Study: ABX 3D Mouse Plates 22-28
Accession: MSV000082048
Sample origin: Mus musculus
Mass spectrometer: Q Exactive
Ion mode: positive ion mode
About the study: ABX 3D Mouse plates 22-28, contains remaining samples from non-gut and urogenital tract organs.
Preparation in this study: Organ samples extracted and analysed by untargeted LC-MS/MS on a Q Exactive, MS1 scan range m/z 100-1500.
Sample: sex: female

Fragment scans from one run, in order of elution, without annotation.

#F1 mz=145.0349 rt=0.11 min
mass_to_charge: [84.9596, 97.0074, 104.0087, 121.9658, 122.0190]
y: [11, 7, 3, 14, 100]

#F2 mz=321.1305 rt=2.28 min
mass_to_charge: [72.0811, 120.0810, 170.7930, 279.1183]
y: [84, 89, 100, 100]

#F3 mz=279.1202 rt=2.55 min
mass_to_charge: [50.0059, 56.0013, 80.9482, 86.0965, 119.9739, 148.8229, 227.8888, 279.1198]
y: [6, 7, 12, 11, 7, 7, 7, 100]

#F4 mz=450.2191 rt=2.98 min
mass_to_charge: [58.9725, 83.8724, 86.0966, 120.0803, 125.9349, 294.7540, 412.7973, 433.1485, 450.2184]
y: [7, 8, 16, 15, 8, 9, 9, 12, 100]

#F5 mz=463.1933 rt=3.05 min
mass_to_charge: [50.9983, 53.0644, 70.0653, 86.0966, 197.0791, 222.9887, 279.1186, 361.1248, 463.1875]
y: [7, 7, 17, 13, 9, 9, 9, 12, 100]

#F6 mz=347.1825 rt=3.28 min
mass_to_charge: [55.9403, 133.1530, 303.3523, 347.1831]
y: [4, 6, 6, 100]

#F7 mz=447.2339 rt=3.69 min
mass_to_charge: [100.0724, 137.0602, 263.1248, 271.9648, 363.3966, 409.4099, 438.1180]
y: [74, 100, 100, 80, 85, 82, 93]

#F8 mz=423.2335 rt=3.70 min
mass_to_charge: [56.0159, 82.9081, 119.0851, 147.0391, 190.8008, 202.2411]
y: [64, 80, 89, 100, 80, 88]

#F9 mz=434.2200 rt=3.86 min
mass_to_charge: [154.0277, 199.8319, 418.7217, 434.2234]
y: [11, 11, 11, 100]

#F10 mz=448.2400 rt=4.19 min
mass_to_charge: [139.9721, 306.2661, 324.2493, 448.2386]
y: [3, 4, 4, 100]

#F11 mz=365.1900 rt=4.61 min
mass_to_charge: [64.8916, 71.0858, 92.0460, 93.0694, 99.0802, 101.0595, 110.0492, 129.0549, 137.0579, 154.8696, 157.1020, 163.1117, 189.1277, 243.0381, 307.0742, 347.1794, 365.1933]
y: [5, 12, 5, 7, 7, 6, 5, 7, 7, 6, 7, 5, 7, 6, 6, 8, 100]

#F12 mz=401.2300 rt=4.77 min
mass_to_charge: [126.1484, 339.7380, 383.2194, 401.2297]
y: [2, 2, 13, 100]

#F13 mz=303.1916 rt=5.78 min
mass_to_charge: [70.0655, 102.0915, 159.0651, 285.1816, 303.1927]
y: [18, 23, 22, 31, 100]

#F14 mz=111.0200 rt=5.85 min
mass_to_charge: [70.9420, 70.9580, 72.9374, 77.9988, 87.0040, 88.0042, 88.9522, 89.0018, 90.9475, 96.0090, 97.0094, 98.0070]
y: [28, 4, 3, 11, 59, 100, 10, 22, 2, 4, 40, 11]

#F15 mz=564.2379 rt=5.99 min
mass_to_charge: [56.9653, 70.0652, 81.0700, 104.1071, 136.9310, 154.9413, 172.9517, 192.9578, 197.9830, 210.9674, 228.9779, 333.0771, 341.0464, 367.1943, 439.8207, 503.1862, 504.1915, 521.2014]
y: [5, 4, 4, 3, 5, 14, 13, 3, 3, 15, 14, 5, 2, 40, 3, 100, 18, 3]

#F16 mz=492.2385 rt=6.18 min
mass_to_charge: [127.0766, 136.9312, 154.9414, 172.9520, 192.9569, 210.9677, 228.9786, 387.1888, 393.1693, 417.9854, 431.1881, 436.2101, 449.1967, 450.1994, 467.2109, 492.2411]
y: [3, 25, 38, 35, 6, 42, 26, 3, 12, 4, 19, 4, 100, 6, 6, 13]

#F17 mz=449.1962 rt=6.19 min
mass_to_charge: [62.9077, 136.9310, 154.9413, 172.9519, 190.9627, 192.9574, 210.9680, 228.9772, 246.9889, 285.2649, 431.1887, 449.1963]
y: [3, 32, 47, 52, 7, 7, 37, 28, 6, 3, 13, 100]

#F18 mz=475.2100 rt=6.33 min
mass_to_charge: [50.9049, 117.1308, 136.9310, 154.9411, 172.9520, 192.9574, 210.9681, 228.9779, 318.9347, 321.2081, 339.2222, 401.1740, 402.2878, 419.1805, 429.2299, 457.2017, 475.2121]
y: [2, 3, 19, 42, 38, 11, 38, 29, 4, 6, 20, 3, 3, 4, 3, 20, 100]

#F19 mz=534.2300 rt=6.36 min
mass_to_charge: [63.9024, 104.1067, 195.9450, 208.9296, 213.9557, 226.9400, 269.9816, 287.2345, 337.1832, 417.1518, 446.8779, 471.1554, 473.1759, 491.1833, 497.3393]
y: [5, 10, 12, 7, 100, 28, 47, 7, 6, 10, 6, 7, 43, 24, 7]

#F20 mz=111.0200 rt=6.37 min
mass_to_charge: [70.9420, 70.9580, 72.9372, 77.9988, 78.9990, 87.0040, 88.0042, 88.9522, 89.0019, 96.0092, 97.0094, 98.0071]
y: [19, 2, 2, 9, 2, 56, 100, 6, 24, 4, 40, 10]

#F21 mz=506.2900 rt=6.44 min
mass_to_charge: [81.0700, 88.0392, 95.0857, 97.1014, 100.9808, 155.0102, 159.1370, 228.9766, 265.2530, 365.3027, 371.2245]
y: [5, 100, 4, 4, 3, 36, 3, 4, 7, 13, 6]

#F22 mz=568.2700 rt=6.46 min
mass_to_charge: [73.0896, 154.9411, 184.0730, 210.9666, 228.9783, 240.2166, 371.2246, 507.2184, 508.2208, 544.8888]
y: [5, 8, 15, 11, 7, 7, 7, 100, 27, 7]

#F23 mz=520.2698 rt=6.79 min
mass_to_charge: [93.0761, 104.1063, 136.9304, 154.9414, 172.9520, 192.9570, 197.9833, 210.9678, 228.9792, 254.0092, 341.2368, 403.1906, 421.2016, 459.2177, 459.7197, 477.2282, 478.2325, 520.2721]
y: [4, 5, 26, 51, 31, 16, 12, 49, 27, 4, 4, 4, 7, 14, 4, 100, 11, 7]

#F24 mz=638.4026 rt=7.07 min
mass_to_charge: [49.9990, 82.8673, 86.0334, 86.0965, 162.8042, 177.9584, 184.0728, 292.1418, 341.3040, 437.6514]
y: [5, 6, 5, 11, 6, 6, 100, 6, 14, 6]

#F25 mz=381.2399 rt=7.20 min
mass_to_charge: [52.0044, 81.0704, 129.0472, 147.1762, 325.1592, 381.2396]
y: [5, 6, 8, 7, 7, 100]

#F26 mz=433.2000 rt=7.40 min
mass_to_charge: [67.0548, 72.9376, 83.0854, 112.9998, 121.1013, 169.0260, 357.1521, 359.1667]
y: [3, 3, 3, 44, 3, 100, 2, 29]

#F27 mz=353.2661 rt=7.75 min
mass_to_charge: [79.0210, 95.0160, 131.0879, 146.9313, 215.1151, 298.9167, 314.9944, 353.2673]
y: [11, 10, 7, 7, 6, 7, 7, 100]

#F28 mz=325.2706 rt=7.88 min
mass_to_charge: [51.0190, 87.8833, 184.8871, 225.8977, 261.8944, 278.8510, 280.8921, 313.9774, 325.2706]
y: [1, 2, 2, 2, 4, 2, 2, 2, 100]

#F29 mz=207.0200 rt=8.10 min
mass_to_charge: [115.9639, 116.9717, 133.9743, 156.9906, 165.1134, 165.9907, 184.0013]
y: [100, 5, 23, 5, 2, 8, 11]

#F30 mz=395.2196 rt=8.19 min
mass_to_charge: [116.9716, 116.9842, 131.0000, 145.0154, 157.0156, 158.9950, 170.9951, 173.0106, 174.9899, 177.0059, 181.0513, 185.0100, 187.0258, 189.0056, 203.0203, 313.1666, 331.1775, 349.1873]
y: [30, 22, 18, 20, 9, 30, 20, 58, 73, 39, 11, 12, 26, 73, 21, 56, 100, 46]

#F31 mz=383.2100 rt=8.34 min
mass_to_charge: [132.9953, 147.0111, 155.0161, 172.9907, 176.9846, 187.0059, 188.0081, 191.0010, 192.0025, 192.9988, 201.0207, 202.0248, 205.0167, 206.0191, 215.0376, 339.1602, 341.1776, 342.1818]
y: [15, 9, 11, 36, 49, 44, 9, 100, 10, 15, 46, 12, 59, 9, 15, 12, 38, 14]

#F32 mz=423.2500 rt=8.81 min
mass_to_charge: [116.9716, 116.9842, 131.0000, 145.0154, 158.9945, 170.9950, 173.0103, 174.9899, 177.0057, 185.0106, 187.0265, 189.0054, 195.0678, 199.0261, 203.0211, 341.1975, 359.2083, 377.2204]
y: [24, 24, 21, 20, 28, 21, 62, 77, 49, 21, 31, 97, 21, 22, 28, 53, 100, 39]

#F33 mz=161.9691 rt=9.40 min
mass_to_charge: [72.0617, 111.9680, 126.1336, 135.0913, 149.0399]
y: [57, 100, 60, 73, 67]

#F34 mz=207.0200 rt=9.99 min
mass_to_charge: [115.9639, 116.9718, 122.9237, 133.9744, 156.9902, 165.9907, 184.0018]
y: [100, 3, 2, 21, 3, 8, 11]

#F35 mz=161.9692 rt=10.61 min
mass_to_charge: [53.9517, 75.1004, 91.0644, 118.9313, 141.8871]
y: [82, 100, 85, 79, 90]

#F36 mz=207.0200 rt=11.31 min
mass_to_charge: [57.9351, 58.0655, 115.9639, 124.1250, 133.9741, 152.0705, 165.1128, 165.9921, 184.0010, 200.2505]
y: [2, 3, 100, 3, 24, 4, 4, 4, 12, 3]

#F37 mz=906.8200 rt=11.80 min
mass_to_charge: [71.8866, 90.9766, 158.9640, 226.9509, 288.2032, 362.9245, 374.0203, 430.9104, 532.8820]
y: [3, 40, 57, 100, 3, 12, 3, 6, 3]

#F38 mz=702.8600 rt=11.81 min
mass_to_charge: [90.9764, 158.9638, 226.9511, 293.1683, 294.9363, 326.7624, 362.9252, 371.2150]
y: [49, 58, 100, 3, 4, 3, 7, 3]

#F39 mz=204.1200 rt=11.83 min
mass_to_charge: [71.9404, 72.9372, 112.9665, 113.9635, 122.0711, 130.9773, 131.9740, 154.9898, 162.1024, 163.0972, 187.0976]
y: [4, 7, 29, 100, 6, 8, 35, 9, 2, 4, 4]
